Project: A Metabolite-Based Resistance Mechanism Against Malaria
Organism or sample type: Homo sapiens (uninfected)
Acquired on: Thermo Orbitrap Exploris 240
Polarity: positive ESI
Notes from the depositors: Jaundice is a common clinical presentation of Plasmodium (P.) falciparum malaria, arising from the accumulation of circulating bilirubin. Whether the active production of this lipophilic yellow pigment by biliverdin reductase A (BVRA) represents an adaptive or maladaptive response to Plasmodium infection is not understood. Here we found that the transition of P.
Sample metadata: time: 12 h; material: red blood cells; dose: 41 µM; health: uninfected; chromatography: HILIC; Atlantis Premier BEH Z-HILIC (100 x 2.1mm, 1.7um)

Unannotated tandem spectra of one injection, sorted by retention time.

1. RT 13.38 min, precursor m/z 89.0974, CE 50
#1 m/z=54.3686 | rel=21
#2 m/z=55.0114 | rel=21
#3 m/z=59.0595 | rel=116
#4 m/z=68.6519 | rel=17
#5 m/z=71.4993 | rel=20
#6 m/z=89.0975 | rel=1000

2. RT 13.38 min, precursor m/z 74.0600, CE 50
#1 m/z=46.0651 | rel=1000
#2 m/z=74.0602 | rel=91

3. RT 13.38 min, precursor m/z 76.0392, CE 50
#1 m/z=41.1787 | rel=1000
#2 m/z=49.2412 | rel=858

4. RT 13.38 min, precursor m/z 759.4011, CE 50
#1 m/z=84.0806 | rel=820
#2 m/z=86.0964 | rel=511
#3 m/z=110.0715 | rel=1000
#4 m/z=120.0808 | rel=452
#5 m/z=129.1024 | rel=400
#6 m/z=170.0680 | rel=340
#7 m/z=226.7754 | rel=302
#8 m/z=434.5185 | rel=363
#9 m/z=614.1288 | rel=380

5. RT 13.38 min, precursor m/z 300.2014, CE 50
#1 m/z=72.6700 | rel=902
#2 m/z=125.5527 | rel=1000
#3 m/z=159.1093 | rel=894

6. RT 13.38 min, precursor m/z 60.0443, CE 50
#1 m/z=42.0338 | rel=13
#2 m/z=43.0178 | rel=377
#3 m/z=60.0444 | rel=1000

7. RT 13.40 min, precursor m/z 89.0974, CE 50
#1 m/z=42.2678 | rel=83
#2 m/z=44.0494 | rel=1000
#3 m/z=71.8144 | rel=86
#4 m/z=72.0806 | rel=464
#5 m/z=81.5958 | rel=78

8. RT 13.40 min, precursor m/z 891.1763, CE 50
#1 m/z=524.2466 | rel=473
#2 m/z=553.3157 | rel=626
#3 m/z=654.3622 | rel=1000
#4 m/z=714.3762 | rel=403
#5 m/z=767.4418 | rel=739

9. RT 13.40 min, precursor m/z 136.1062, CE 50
#1 m/z=59.0596 | rel=41
#2 m/z=67.9756 | rel=33
#3 m/z=89.0975 | rel=1000
#4 m/z=136.1062 | rel=307

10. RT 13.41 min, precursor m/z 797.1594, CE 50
#1 m/z=767.4380 | rel=1000
#2 m/z=793.5256 | rel=879

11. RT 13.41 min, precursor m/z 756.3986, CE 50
#1 m/z=80.1089 | rel=688
#2 m/z=110.0715 | rel=852
#3 m/z=341.8274 | rel=818
#4 m/z=725.9245 | rel=1000

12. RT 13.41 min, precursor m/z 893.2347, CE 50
#1 m/z=401.9284 | rel=771
#2 m/z=490.4325 | rel=787
#3 m/z=887.2520 | rel=1000
